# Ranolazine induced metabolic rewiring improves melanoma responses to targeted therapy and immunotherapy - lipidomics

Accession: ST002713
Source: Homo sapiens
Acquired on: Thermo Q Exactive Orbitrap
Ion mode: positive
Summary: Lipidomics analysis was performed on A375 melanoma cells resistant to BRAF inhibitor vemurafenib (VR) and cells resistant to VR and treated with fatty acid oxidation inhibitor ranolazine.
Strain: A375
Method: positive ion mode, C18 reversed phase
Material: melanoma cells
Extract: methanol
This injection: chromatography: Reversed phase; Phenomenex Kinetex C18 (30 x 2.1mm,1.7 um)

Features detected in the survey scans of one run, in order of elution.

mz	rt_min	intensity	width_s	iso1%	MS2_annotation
887.5642	2.56	3.7e6	5	52
603.5351	2.56	2.5e6	6	42	C39H72O5 [M+H-H2O]+
812.5436	2.56	2.1e6	6	52
742.5251	2.56	1.3e6	4	50
728.5225	2.56	9.9e5	14	40	PC 32:3, C40H74NO8P [M+H]+
653.5504	2.56	6.9e5	6	42
930.6059	2.56	5.4e5	6	61
909.5468	2.56	4.8e5	6	46
698.4996	2.56	4.4e5	6	59
704.5226	2.58	9.9e6	6	43	PC 30:1, C38H74NO8P [M+H]+
689.5594	2.58	3.9e6	6	43
838.5584	2.58	3.3e6	5	51
776.5446	2.58	1.5e6	6	44	C41H78NO10P [M+H]+
762.5760	2.58	5.3e5	14	45
754.5383	2.60	2.8e6	6	45
692.5227	2.60	2.1e6	5	42	PC 29:0, C37H74NO8P [M+H]+
801.5521	2.60	7.0e5	6	75
429.3728	2.60	5.8e5	5	30
591.5348	2.60	4.6e5	5	43
730.5381	2.62	1.4e7	10	45	PC 32:2, C40H76NO8P [M+H]+
804.5533	2.62	2.1e6	6	49	PC 38:7, C46H78NO8P [M+H]+
764.5427	2.62	8.4e5	5	46
854.5694	2.62	6.2e5	11	52	PC 42:10, C50H80NO8P [M+H]+
664.5282	2.62	5.0e5	4	-
756.5533	2.65	1.4e7	9	47	PC 34:3, C42H78NO8P [M+H]+
790.5590	2.65	9.8e6	6	49
780.5531	2.65	9.4e6	10	48
718.5379	2.65	6.4e6	6	44
605.5502	2.65	1.7e6	6	45
838.6062	2.65	1.4e6	9	53
788.5908	2.65	1.2e6	10	47
776.5898	2.65	7.2e5	6	42
447.3468	2.65	6.6e5	11	35
703.5747	2.67	4.3e7	5	45
814.6061	2.67	2.0e6	8	47
862.6251	2.67	1.6e6	4	51
830.5684	2.67	1.6e6	13	51
840.5734	2.67	1.5e6	6	53
725.5565	2.67	4.4e5	4	-
706.5378	2.69	3.1e7	5	42	C38H77NO8P+
744.5534	2.69	7.2e6	6	46	C41H78NO8P [M+H]+
764.5908	2.69	4.4e6	5	46
802.6063	2.69	1.0e6	6	51
823.6520	2.69	7.1e5	5	-
738.5060	2.69	6.5e5	6	34	C39H74NNaO8P+
818.5682	2.69	5.5e5	6	54
806.5686	2.71	2.0e7	6	52	PC 38:6, C46H80NO8P [M+H]+
790.6064	2.71	1.6e7	5	48
770.5687	2.71	6.1e6	5	49	C43H81NO8P+
794.5680	2.71	4.7e6	5	47	C45H81NO8P+
1464.0991	2.71	3.4e6	4	86
864.6220	2.71	2.7e6	8	56
729.5902	2.71	2.3e6	5	50
856.5840	2.71	1.3e6	6	58
1438.0819	2.71	1.2e6	5	87
828.6215	2.71	7.3e5	5	55
1263.8293	2.71	7.0e5	5	75
852.6212	2.71	6.2e5	5	48
1462.0798	2.71	4.1e5	5	139
1476.0983	2.71	4.0e5	5	97
732.5531	2.73	1.1e8	5	44
832.5840	2.73	1.0e7	6	52
840.6213	2.73	5.6e6	6	53
1490.1146	2.73	3.7e6	5	85
717.5902	2.73	1.9e6	6	-
820.5841	2.73	1.8e6	6	54
849.6685	2.73	1.6e6	6	47
890.6368	2.73	1.3e6	5	62
764.5569	2.73	1.0e6	5	52
863.6835	2.73	8.9e5	10	55
882.6026	2.73	7.2e5	10	68	PC 44:10, C52H84NO8P [M+H]+
1488.0981	2.73	6.9e5	6	79
1452.0978	2.73	6.0e5	8	64
752.5590	2.73	4.2e5	5	-
758.5686	2.75	1.0e8	5	48	PC 34:2, C42H80NO8P [M+H]+
782.5685	2.75	3.9e7	6	49
816.6215	2.75	1.4e7	5	49
720.5534	2.75	1.0e7	5	44
764.5218	2.75	2.9e6	6	42	C41H76NNaO8P+
875.6838	2.75	1.6e6	5	45
778.6057	2.75	1.2e6	5	44
690.5067	2.75	1.0e6	9	39
690.5427	2.75	9.4e5	8	49
700.5720	2.75	8.9e5	8	35	HexCer 34:1;O2, C40H77NO8 [M+H]+
889.6994	2.75	8.5e5	8	-
1478.1134	2.75	6.4e5	8	103
899.6834	2.75	5.1e5	6	58
784.5834	2.77	4.5e7	6	49
808.5838	2.77	4.5e7	5	50
746.5687	2.77	3.0e7	6	45
866.6370	2.77	5.7e6	5	55
842.6363	2.77	5.1e6	6	49
804.6215	2.77	3.1e6	6	44
858.5988	2.77	1.3e6	6	55	PC 42:8, C50H84NO8P [M+H]+
692.5584	2.77	1.1e6	4	45	PC O-30:0, C38H78NO7P [M+H]+
722.5116	2.77	8.9e5	6	50	C41H73NO7P+
901.6984	2.77	5.5e5	5	54
925.6992	2.77	5.3e5	5	60
834.5994	2.79	9.8e6	10	52	C48H85NO8P+
716.5223	2.79	3.2e6	9	48	C39H75NO8P+
740.5221	2.79	2.7e6	6	45
830.6370	2.79	2.0e6	4	53
716.5584	2.79	1.8e6	6	45
892.6522	2.79	1.3e6	6	60
884.6150	2.79	6.5e5	5	52
734.5685	2.81	8.6e7	6	43
772.5842	2.81	1.8e7	5	50	C43H82NO8P [M+H]+
766.5374	2.81	9.2e6	6	49
731.6059	2.81	7.4e6	5	47
766.5738	2.81	7.1e6	6	51
792.6220	2.81	6.1e6	5	47
742.5375	2.81	4.0e6	9	44	C39H78NNaO8P+
822.5993	2.81	1.9e6	10	53	C47H85NO8P+
1468.1297	2.81	1.6e6	4	80
1467.1184	2.81	9.1e5	5	-
816.5881	2.81	7.9e5	5	46
851.6833	2.81	7.2e5	5	46
1265.8443	2.81	6.9e5	6	-
1480.1295	2.81	5.2e5	14	82
865.6972	2.81	4.8e5	5	59
818.6373	2.83	1.2e7	12	49
748.5283	2.83	7.5e6	6	48
792.5892	2.83	5.1e6	10	55
768.5881	2.83	4.7e6	6	44	PC O-36:4, C44H82NO7P [M+H]+
1494.1453	2.83	3.3e6	5	74
184.0733	2.83	1.8e6	26	-	C5H15NO4P+
1492.1291	2.83	1.5e6	6	87
877.6997	2.83	1.3e6	12	49
891.7144	2.83	9.0e5	12	44
742.5739	2.83	9.0e5	11	51
860.6148	2.83	7.3e5	12	52
706.5727	2.83	6.9e5	5	53
757.6216	2.83	4.1e5	4	-
760.5842	2.85	2.3e8	11	48	C42H82NO8P [M+H]+
724.5272	2.85	1.4e7	6	46
774.5430	2.85	2.8e6	6	43	C45H77NO7P+
798.5986	2.85	2.5e6	12	50
536.1654	2.85	8.3e5	5	47
1484.1028	2.85	8.3e5	5	82
692.5221	2.85	7.4e5	5	-
786.5997	2.88	1.1e8	9	49
810.5993	2.88	3.1e7	11	50	PC 38:4, C46H84NO8P [M+H]+
750.5427	2.88	1.5e7	9	46
748.5838	2.88	1.3e7	6	45
836.6151	2.88	1.2e7	9	52
718.5379	2.88	1.2e7	6	46
844.6530	2.88	6.2e6	10	58
868.6518	2.88	2.1e6	12	49
886.6298	2.88	8.0e5	5	52
894.6678	2.88	8.0e5	10	58
806.6364	2.88	7.5e5	8	53
700.5281	2.88	7.0e5	11	49	C39H75NO7P+
728.6037	2.88	6.8e5	9	-
903.7161	2.88	6.2e5	10	58
577.5182	2.88	5.7e5	6	44
917.7311	2.88	4.0e5	10	68
774.5998	2.90	2.2e7	10	46
744.5537	2.90	2.1e7	10	47
718.5740	2.90	8.0e6	9	46
792.5527	2.90	6.8e6	9	48
862.6310	2.90	2.3e6	7	59	PC 42:6, C50H88NO8P [M+H]+
832.6526	2.90	1.6e6	6	42
824.6146	2.90	1.1e6	14	55	C47H87NO8P+
762.5435	2.90	1.0e6	6	53
809.6486	2.90	8.6e5	6	-
603.5338	2.90	7.6e5	10	45
782.6024	2.90	5.2e5	18	-
768.5532	2.92	3.3e7	6	48
720.5892	2.92	7.8e6	5	43	PC O-32:0, C40H82NO7P [M+H]+
794.5679	2.92	7.8e6	9	53	C43H82NNaO8P+
800.6155	2.92	5.3e6	9	51
744.5894	2.92	5.2e6	9	50
738.5428	2.92	2.3e6	10	49	C42H77NO7P+
764.5586	2.92	1.6e6	7	55
818.6037	2.92	1.3e6	11	50
520.5088	2.92	1.1e6	5	-	Cer 34:1;O2, C34H67NO3 [M+H-H2O]+
627.5340	2.92	1.0e6	7	35
538.5193	2.92	8.6e5	5	33	Cer 34:1;O2, C34H67NO3 [M+H]+
804.6585	2.92	6.3e5	5	53
797.6542	2.92	4.9e5	4	-
762.5984	2.94	8.1e7	6	43
746.6053	2.94	1.3e7	10	50
794.6045	2.94	6.3e6	12	46	PC O-38:5, C46H84NO7P [M+H]+
702.5430	2.94	6.0e6	6	45
820.6521	2.94	3.8e6	10	48
759.6361	2.94	1.7e6	6	64
676.5277	2.94	1.6e6	9	45
770.6044	2.94	1.3e6	10	46
850.6339	2.94	6.0e5	10	51
944.7023	2.94	5.0e5	5	74
788.6146	2.96	7.2e7	6	48	PC 36:1, C44H86NO8P [M+H]+
752.5588	2.96	1.8e7	10	49
776.5583	2.96	7.7e6	6	51
838.6302	2.96	5.7e6	9	51
785.6522	2.96	5.1e6	6	51
846.6680	2.96	4.4e6	7	43
864.6474	2.96	3.1e6	7	55
796.6191	2.96	2.8e6	9	46
728.5586	2.96	2.2e6	9	42
820.6194	2.96	1.9e6	7	49
732.5870	2.96	9.9e5	14	47
773.6241	2.96	8.1e5	10	-
758.6034	2.96	7.6e5	5	-
826.6304	2.96	7.3e5	9	51
896.6813	2.96	4.9e5	7	44
879.7130	2.96	4.1e5	9	45
811.6671	2.98	9.4e6	6	47
778.5736	2.98	8.6e6	7	49	C45H81NO7P+
814.6310	2.98	7.4e6	6	53	PC 38:2, C46H88NO8P [M+H]+
537.5355	2.98	4.9e6	5	-
595.5885	2.98	2.2e6	9	44
872.6843	2.98	5.3e5	5	50
958.7196	2.98	5.3e5	6	52
1108.7724	2.98	5.3e5	8	68
610.1841	2.98	4.7e5	5	-
852.6533	2.98	4.4e5	10	50
905.7307	2.98	4.1e5	7	61
746.5691	3.00	2.4e7	7	44
799.6684	3.00	4.5e6	6	49	SM 41:2;O2, C46H91N2O6P [M+H]+
796.5837	3.00	4.4e6	9	53
776.6138	3.00	3.8e6	7	45
1134.7874	3.00	1.5e6	10	65
605.5494	3.00	9.0e5	9	41
773.6534	3.00	8.9e5	5	-
946.7187	3.02	4.1e6	5	56
748.6199	3.02	3.6e6	6	48
802.6312	3.02	2.0e6	6	52	PC 37:1, C45H88NO8P [M+H]+
840.6440	3.02	1.5e6	10	52
808.6648	3.02	8.4e5	4	-
548.5404	3.02	6.2e5	5	35	Cer 36:1;O2, C36H71NO3 [M+H-H2O]+
566.5510	3.02	6.2e5	4	35
660.5781	3.02	5.6e5	5	-	C38H78NO7+
658.5405	3.02	4.4e5	6	-
721.5070	3.04	1.6e7	6	49
787.6678	3.04	1.3e7	6	48
663.4538	3.04	1.3e7	6	45	C42H64O4P+
972.7343	3.04	6.0e6	5	61
680.4804	3.04	3.1e6	5	44
730.5741	3.04	2.4e6	6	40
764.5734	3.04	2.1e6	11	59
704.5576	3.04	2.1e6	5	47
780.5658	3.04	2.0e6	4	54
772.6210	3.04	1.6e6	11	-
822.6359	3.04	1.1e6	11	53	PC O-40:5, C48H88NO7P [M+H]+
774.6365	3.04	9.7e5	9	47
584.5254	3.04	7.9e5	6	38	DG 32:1, C35H66O5 [M+NH4]+
634.5408	3.04	5.7e5	6	51
954.7234	3.04	5.4e5	5	-
796.6654	3.04	5.4e5	5	-
804.5894	3.04	4.6e5	14	52
813.6838	3.06	3.1e7	5	52	SM 42:2;O2, C47H93N2O6P [M+H]+
780.5894	3.06	2.7e6	11	47
816.6463	3.06	2.3e6	5	50	PC 38:1, C46H90NO8P [M+H]+
791.6324	3.06	2.1e6	6	-
610.5411	3.06	1.1e6	6	45
660.5555	3.06	9.3e5	6	-
824.6520	3.06	8.0e5	8	42
806.6055	3.06	6.8e5	9	57
835.6671	3.06	4.6e5	8	-
565.5671	3.08	5.5e6	5	40
623.6202	3.08	3.2e6	5	42
1136.8025	3.08	1.3e6	6	64
842.6639	3.08	1.0e6	5	50
960.7342	3.08	9.0e5	6	62
766.6549	3.08	7.3e5	6	44
636.5568	3.08	6.7e5	8	53
652.6728	3.08	6.7e5	6	54
810.6820	3.10	4.6e6	6	-	HexCer 42:2;O2, C48H91NO8 [M+H]+
784.6662	3.10	3.1e6	5	-
801.6846	3.10	3.0e6	6	50
827.7004	3.10	1.0e6	6	59
688.6093	3.10	1.0e6	5	53
653.5715	3.10	5.6e5	5	45
868.6790	3.10	5.2e5	6	55
974.7498	3.13	6.1e6	5	61	C54H103NO13 [M+H]+
551.5040	3.13	4.3e6	5	36	C35H67O4+
612.5569	3.13	3.7e6	5	43
586.5411	3.13	3.6e6	5	42	DG 32:0, C35H68O5 [M+NH4]+
339.2896	3.13	9.2e5	10	21	C21H39O3+
956.7380	3.13	5.2e5	8	-
1000.7667	3.13	4.3e5	4	50
815.6991	3.15	1.4e7	6	49	SM 42:1;O2, C47H95N2O6P [M+H]+
662.5724	3.15	4.6e6	5	49
638.5725	3.15	2.5e6	6	43	DG 36:2, C39H72O5 [M+NH4]+
646.6142	3.15	1.3e6	5	44	Cer 42:3;O2, C42H79NO3 [M+H]+
776.6530	3.15	1.2e6	5	48
798.6822	3.15	1.1e6	5	-
628.6039	3.15	6.7e5	5	51	Cer 42:3;O2, C42H79NO3 [M+H-H2O]+
841.7153	3.15	6.3e5	8	58	SM 44:2;O2, C49H97N2O6P [M+H]+
688.5871	3.15	5.9e5	5	51
620.5984	3.15	4.9e5	5	-
808.6214	3.15	4.2e5	8	41
844.6806	3.17	6.9e5	5	50	PC 40:1, C48H94NO8P [M+H]+
870.6946	3.17	5.4e5	8	53	PC 42:2, C50H96NO8P [M+H]+
626.5721	3.17	4.6e5	5	42
852.6844	3.17	4.4e5	6	54
812.6983	3.19	6.7e6	5	-
795.6903	3.19	8.5e5	5	-
599.5042	3.19	8.0e5	8	41
1443.0069	3.19	7.8e5	6	83
573.4886	3.19	6.5e5	8	37
828.6483	3.19	5.7e5	5	-	C47H91NO8P+
829.7176	3.19	4.7e5	6	-
634.6145	3.19	4.6e5	6	-
716.6420	3.19	4.3e5	5	-
579.5352	3.21	1.8e7	5	40	C37H71O4+
614.5724	3.21	1.5e7	5	40
313.2739	3.21	3.3e6	8	19	C19H37O3+
640.5882	3.21	1.8e6	5	40
622.6138	3.21	1.6e6	6	-
604.6033	3.21	1.1e6	6	46	Cer 40:1;O2, C40H79NO3 [M+H-H2O]+
619.5279	3.21	8.9e5	4	-
597.5461	3.21	7.8e5	4	-
1469.0222	3.21	5.9e5	5	-
655.5989	3.21	4.7e5	4	-	C39H79N2O5+
1419.0059	3.21	4.2e5	9	87
648.6294	3.23	4.3e6	5	46
601.5198	3.23	2.6e6	8	42
630.6189	3.23	2.4e6	5	47
1471.0367	3.23	1.1e6	6	84
804.6837	3.23	7.9e5	5	52	PC O-38:0, C46H94NO7P [M+H]+
575.5042	3.25	1.6e6	8	42
549.4886	3.25	1.0e6	6	39	C35H66O5 [M+H-H2O]+
1395.0083	3.25	7.0e5	6	85
636.6295	3.25	7.0e5	6	47	Cer 41:1;O2, C41H81NO3 [M+H]+
830.6632	3.25	5.7e5	8	53
1403.9959	3.25	4.6e5	6	78
618.6190	3.25	4.2e5	9	-	Cer 41:1;O2, C41H81NO3 [M+H-H2O]+
1421.0226	3.27	1.0e6	8	79
563.5041	3.27	5.3e5	6	36
607.5663	3.30	1.4e7	5	42	C39H75O4+
577.5197	3.30	1.3e7	6	41	C37H69O4+
642.6035	3.30	1.2e7	5	43	DG 36:0, C39H76O5 [M+NH4]+
650.6448	3.30	5.4e6	5	48
341.3053	3.30	4.7e6	10	23	C21H41O3+
603.5354	3.30	4.7e6	8	42
1423.0375	3.30	4.7e6	5	87
1449.0531	3.30	3.6e6	6	85
632.6344	3.30	3.4e6	5	45	Cer 42:1;O2, C42H83NO3 [M+H-H2O]+
1406.0111	3.30	1.9e6	5	86
1432.0262	3.30	1.3e6	6	92
1475.0672	3.30	8.0e5	6	77
708.6980	3.30	7.9e5	4	50
591.5356	3.32	5.2e5	6	43
605.5506	3.36	1.8e6	8	42
383.3310	3.38	5.5e5	20	29
367.3363	3.40	1.9e6	15	30
882.7321	3.40	8.8e5	7	69
942.7544	3.47	1.6e6	8	70
866.7240	3.47	6.5e5	6	61	C55H96NO6+
992.7705	3.47	5.5e5	6	69
916.7391	3.47	5.4e5	6	65	C59H98NO6+
918.7540	3.49	3.0e6	6	68
968.7697	3.49	2.6e6	6	68
880.7151	3.49	1.7e6	6	67
892.7388	3.49	1.3e6	6	62
842.7231	3.49	9.8e5	6	61
792.7073	3.49	6.0e5	5	-	C49H94NO6+
1018.7854	3.49	4.6e5	6	69	C65H105NNaO6+
894.7538	3.51	9.0e6	6	61
970.7845	3.51	8.4e6	6	69
944.7694	3.51	6.1e6	5	69	C61H98O6 [M+NH4]+
868.7385	3.51	3.2e6	5	62
844.7382	3.51	3.0e6	6	60
994.7850	3.51	1.8e6	5	72
818.7230	3.51	1.0e6	5	57
932.7694	3.51	9.2e5	6	66
1020.8001	3.51	7.1e5	5	70
856.7386	3.51	6.5e5	6	54
906.7544	3.51	6.4e5	6	70
806.7230	3.51	6.2e5	5	-
1046.8150	3.51	4.9e5	6	85
768.7068	3.51	4.2e5	6	-
896.7689	3.53	2.4e7	6	60
946.7842	3.53	1.6e7	5	66
972.7995	3.53	1.3e7	6	66	TG 60:10, C63H102O6 [M+NH4]+
688.6023	3.53	1.2e7	5	53	CE 20:5, C47H74O2 [M+NH4]+
920.7693	3.53	1.1e7	5	65
870.7535	3.53	1.1e7	5	60
846.7537	3.53	1.1e7	5	58	TG 50:3, C53H96O6 [M+NH4]+
820.7381	3.53	6.5e6	5	54
996.8001	3.53	4.5e6	5	72	TG 62:12, C65H102O6 [M+NH4]+
908.7694	3.53	3.6e6	5	64
934.7847	3.53	3.0e6	5	69
794.7225	3.53	2.0e6	5	-
858.7540	3.53	1.8e6	5	57
882.7561	3.53	1.6e6	5	76	C56H96O6 [M+NH4]+
1022.8152	3.53	1.1e6	5	78	C65H109NNaO6+
961.8008	3.53	1.1e6	6	-
958.7844	3.53	9.0e5	5	82
832.7383	3.53	8.7e5	5	61
984.7998	3.53	8.5e5	5	88
1048.8303	3.53	7.8e5	5	64
1011.8130	3.53	4.4e5	6	-
922.7843	3.55	2.9e7	5	64
714.6177	3.55	2.7e7	5	55	CE 22:6, C49H76O2 [M+NH4]+
948.7996	3.55	2.1e7	6	66
872.7688	3.55	1.4e7	6	64
998.8151	3.55	6.6e6	5	69
910.7845	3.55	6.2e6	5	62
